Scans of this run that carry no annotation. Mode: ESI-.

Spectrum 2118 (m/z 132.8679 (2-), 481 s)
Dominant (>50%): 132.868. Trace (<4%): 149.864, 52.372, 63.420, 74.643, 58.626, 51.513, 51.762.

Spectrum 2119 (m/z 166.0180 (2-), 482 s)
Dominant (>50%): 166.018, 138.056. Major (15-50%): 108.046. Minor (4-15%): 79.957, 136.041, 106.981. Trace (<4%): 124.008, 138.020, 102.056, 80.965, 122.033, 91.632, 136.017, 106.758.

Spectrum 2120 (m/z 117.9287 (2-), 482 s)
Dominant (>50%): 117.929. Minor (4-15%): 100.926. Trace (<4%): 59.013, 96.675, 73.202, 63.890.

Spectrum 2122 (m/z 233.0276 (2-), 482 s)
Dominant (>50%): 233.028. Minor (4-15%): 108.022, 155.989, 141.002. Trace (<4%): 58.273, 169.066, 155.305, 189.439, 110.677, 163.271, 127.497, 67.903, 117.559, 112.969.

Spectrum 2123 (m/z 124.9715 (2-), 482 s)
Dominant (>50%): 124.972. Major (15-50%): 96.977, 81.953, 96.993. Minor (4-15%): 79.957, 96.985. Trace (<4%): 94.981, 97.176, 105.419, 94.172, 62.689, 108.835, 62.131, 51.350.

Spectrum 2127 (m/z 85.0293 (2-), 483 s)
Dominant (>50%): 85.029. Trace (<4%): 72.562, 97.598.

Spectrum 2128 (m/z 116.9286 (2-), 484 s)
Dominant (>50%): 116.929. Minor (4-15%): 99.926. Trace (<4%): 59.013, 73.029, 71.050.

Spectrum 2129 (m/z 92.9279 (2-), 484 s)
Dominant (>50%): 92.928. Trace (<4%): 93.035, 93.002.

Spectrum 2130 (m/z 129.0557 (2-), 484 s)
Dominant (>50%): 85.029. Minor (4-15%): 129.056. Trace (<4%): 111.045.

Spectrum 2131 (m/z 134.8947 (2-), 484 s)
Dominant (>50%): 134.895. Trace (<4%): 99.926.

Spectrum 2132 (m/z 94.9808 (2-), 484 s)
Dominant (>50%): 94.981. Major (15-50%): 79.957. Trace (<4%): 67.030.

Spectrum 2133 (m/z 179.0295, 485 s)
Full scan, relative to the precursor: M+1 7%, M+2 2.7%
Dominant (>50%): 135.045. Major (15-50%): 151.076, 168.070, 80.965, 148.144, 71.927, 64.059.

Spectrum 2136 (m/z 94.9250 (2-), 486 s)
Dominant (>50%): 94.925. Major (15-50%): 79.957. Trace (<4%): 67.030.

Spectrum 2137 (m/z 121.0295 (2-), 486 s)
Dominant (>50%): 121.030. Trace (<4%): 92.027.

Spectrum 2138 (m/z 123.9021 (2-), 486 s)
Dominant (>50%): 123.902. Minor (4-15%): 79.957. Trace (<4%): 94.981, 80.957, 95.984, 95.980.

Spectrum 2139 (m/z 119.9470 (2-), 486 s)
Dominant (>50%): 61.988. Minor (4-15%): 79.957. Trace (<4%): 119.947.

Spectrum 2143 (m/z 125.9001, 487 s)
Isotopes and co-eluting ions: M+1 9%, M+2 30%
Dominant (>50%): 125.900. Trace (<4%): 56.980, 57.975, 81.953.

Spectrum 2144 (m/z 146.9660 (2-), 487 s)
Dominant (>50%): 61.988. Trace (<4%): 146.966.

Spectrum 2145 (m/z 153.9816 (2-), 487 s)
Dominant (>50%): 80.965. Major (15-50%): 153.982. Minor (4-15%): 79.957. Trace (<4%): 116.934.

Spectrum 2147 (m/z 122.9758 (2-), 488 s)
Dominant (>50%): 122.976, 79.957. Major (15-50%): 94.981. Trace (<4%): 64.970, 59.013, 78.986.

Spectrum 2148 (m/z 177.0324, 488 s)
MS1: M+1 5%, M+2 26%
Dominant (>50%): 133.029, 149.987, 150.843, 164.156, 141.056, 158.093, 118.908, 101.078, 64.965, 56.050.

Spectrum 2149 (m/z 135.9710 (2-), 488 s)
Dominant (>50%): 135.971. Minor (4-15%): 109.942, 80.965. Trace (<4%): 105.960, 153.892.

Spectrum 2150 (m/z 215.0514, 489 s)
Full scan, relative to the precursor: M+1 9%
Dominant (>50%): 215.051. Minor (4-15%): 215.010. Trace (<4%): 215.002, 215.165, 215.129.

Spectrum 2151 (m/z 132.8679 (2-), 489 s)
Dominant (>50%): 132.868. Trace (<4%): 75.008, 124.151, 93.407, 111.899, 98.939, 54.534, 140.359.

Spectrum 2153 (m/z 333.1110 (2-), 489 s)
Dominant (>50%): 308.322, 179.863, 342.577, 273.984, 196.960, 92.469, 104.195, 69.267, 93.806, 65.609, 78.862, 70.356, 53.103, 57.132.

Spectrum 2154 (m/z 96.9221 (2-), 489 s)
Dominant (>50%): 96.922. Major (15-50%): 91.633. Trace (<4%): 69.034, 81.953, 55.018, 111.584, 94.201, 50.097, 78.918, 73.920, 58.405, 76.624.

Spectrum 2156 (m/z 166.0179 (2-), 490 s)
Dominant (>50%): 138.056, 166.018. Major (15-50%): 108.046, 136.041. Minor (4-15%): 79.957. Trace (<4%): 106.981, 102.056, 164.036, 124.007, 80.965.

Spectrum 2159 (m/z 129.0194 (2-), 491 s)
Dominant (>50%): 85.029. Minor (4-15%): 129.019.

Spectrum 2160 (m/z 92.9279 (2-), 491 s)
Dominant (>50%): 92.928. Trace (<4%): 93.035.

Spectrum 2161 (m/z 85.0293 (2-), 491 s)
Dominant (>50%): 85.029. Trace (<4%): 76.953, 99.223.

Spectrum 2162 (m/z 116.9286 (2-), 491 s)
Dominant (>50%): 116.929. Minor (4-15%): 99.926, 59.013. Trace (<4%): 73.029.

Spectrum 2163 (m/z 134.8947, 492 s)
Dominant (>50%): 134.895. Trace (<4%): 99.926.

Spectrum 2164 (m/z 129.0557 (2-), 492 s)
Dominant (>50%): 85.029. Minor (4-15%): 129.056.

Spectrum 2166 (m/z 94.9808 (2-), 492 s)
Dominant (>50%): 94.981. Major (15-50%): 79.957.

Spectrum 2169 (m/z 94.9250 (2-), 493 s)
Dominant (>50%): 94.925. Major (15-50%): 79.957. Trace (<4%): 67.030.

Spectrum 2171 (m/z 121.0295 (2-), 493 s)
Dominant (>50%): 121.030. Trace (<4%): 61.988, 92.027.

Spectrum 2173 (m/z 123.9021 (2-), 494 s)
Dominant (>50%): 123.902. Minor (4-15%): 79.957. Trace (<4%): 80.956, 94.981, 95.984, 95.980.

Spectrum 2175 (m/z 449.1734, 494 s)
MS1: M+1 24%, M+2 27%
Dominant (>50%): 149.061, 284.878, 88.893, 152.839, 170.146, 77.091.

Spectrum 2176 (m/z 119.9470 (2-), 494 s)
Dominant (>50%): 61.988. Minor (4-15%): 79.957, 119.947.

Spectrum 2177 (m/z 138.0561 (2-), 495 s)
Dominant (>50%): 138.056, 123.033. Minor (4-15%): 111.937, 120.960, 108.046. Trace (<4%): 108.022, 79.957, 120.046, 64.837, 91.634, 127.654, 84.962, 92.088, 60.963.

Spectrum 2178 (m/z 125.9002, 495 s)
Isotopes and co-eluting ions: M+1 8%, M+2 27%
Dominant (>50%): 125.900. Trace (<4%): 57.975.

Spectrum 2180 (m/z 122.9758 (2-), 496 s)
Dominant (>50%): 122.976, 79.957. Major (15-50%): 94.981. Trace (<4%): 64.970, 59.013, 78.986.

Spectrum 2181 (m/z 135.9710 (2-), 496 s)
Dominant (>50%): 135.971. Major (15-50%): 109.942. Minor (4-15%): 80.965. Trace (<4%): 105.960, 79.957, 83.589, 108.045, 137.736.

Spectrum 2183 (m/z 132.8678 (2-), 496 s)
Dominant (>50%): 132.868. Minor (4-15%): 132.900.

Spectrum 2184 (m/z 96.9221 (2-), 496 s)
Dominant (>50%): 96.922. Minor (4-15%): 81.953. Trace (<4%): 55.018, 69.034, 103.704, 72.571, 69.295, 99.964, 91.776, 66.591, 80.700, 66.535, 51.968, 70.559.

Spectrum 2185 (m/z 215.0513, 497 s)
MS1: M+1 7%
Dominant (>50%): 215.051. Trace (<4%): 59.013, 153.092, 113.061, 94.925, 96.922.

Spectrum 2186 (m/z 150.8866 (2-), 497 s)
Dominant (>50%): 92.928. Minor (4-15%): 80.965. Trace (<4%): 107.087, 103.283, 116.026, 166.654, 114.479, 155.867, 119.382, 117.376, 140.131, 111.447, 111.861, 90.435.

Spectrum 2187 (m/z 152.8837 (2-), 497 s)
Dominant (>50%): 94.925, 92.928. Major (15-50%): 94.981. Minor (4-15%): 91.633. Trace (<4%): 172.273, 116.813, 78.959, 103.371, 122.197, 150.178, 97.849, 119.501, 74.843, 110.210.

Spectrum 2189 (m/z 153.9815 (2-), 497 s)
Dominant (>50%): 80.965. Major (15-50%): 153.982. Minor (4-15%): 79.957. Trace (<4%): 94.925, 110.025, 108.222, 148.290, 82.029, 84.432, 145.190, 174.289, 168.730, 53.780, 94.191.

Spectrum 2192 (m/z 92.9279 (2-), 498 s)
Dominant (>50%): 92.928. Trace (<4%): 93.034.

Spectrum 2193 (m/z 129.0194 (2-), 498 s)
Dominant (>50%): 85.029. Minor (4-15%): 129.019.

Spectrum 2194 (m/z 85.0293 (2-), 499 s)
Dominant (>50%): 85.029. Trace (<4%): 59.184.

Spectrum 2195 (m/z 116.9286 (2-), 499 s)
Dominant (>50%): 116.929. Major (15-50%): 59.013. Minor (4-15%): 99.926. Trace (<4%): 73.029.

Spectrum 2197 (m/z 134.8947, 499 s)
Dominant (>50%): 134.895. Trace (<4%): 99.926.

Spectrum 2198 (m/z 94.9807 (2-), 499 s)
Dominant (>50%): 94.981. Major (15-50%): 79.957. Trace (<4%): 67.030.

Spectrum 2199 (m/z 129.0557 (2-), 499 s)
Dominant (>50%): 85.029. Trace (<4%): 129.056.

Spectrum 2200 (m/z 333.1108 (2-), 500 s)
Dominant (>50%): 162.301, 323.781, 160.948, 94.925, 223.922, 141.139, 100.499, 110.326, 51.768, 107.072, 78.064, 52.160, 65.898, 55.304.

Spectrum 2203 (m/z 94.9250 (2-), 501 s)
Dominant (>50%): 94.925. Major (15-50%): 79.957.

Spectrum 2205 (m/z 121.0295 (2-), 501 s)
Dominant (>50%): 121.030. Trace (<4%): 92.027.

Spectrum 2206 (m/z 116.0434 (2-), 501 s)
Dominant (>50%): 116.043. Major (15-50%): 72.053, 70.038. Minor (4-15%): 99.926, 98.025, 72.017, 71.050, 72.045. Trace (<4%): 71.013, 114.028, 69.034, 59.013, 78.344, 111.463.

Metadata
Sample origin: Mus musculus
Acquired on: Thermo Exactive Plus Orbitrap
Study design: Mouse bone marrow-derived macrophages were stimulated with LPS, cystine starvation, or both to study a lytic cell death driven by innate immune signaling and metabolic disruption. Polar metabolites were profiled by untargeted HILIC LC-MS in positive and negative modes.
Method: HILIC, negative mode
Material: bone marrow-derived macrophages
Time: 9 h
Treatment: cystine starvation plus LPS
Genotype: wild type
Study: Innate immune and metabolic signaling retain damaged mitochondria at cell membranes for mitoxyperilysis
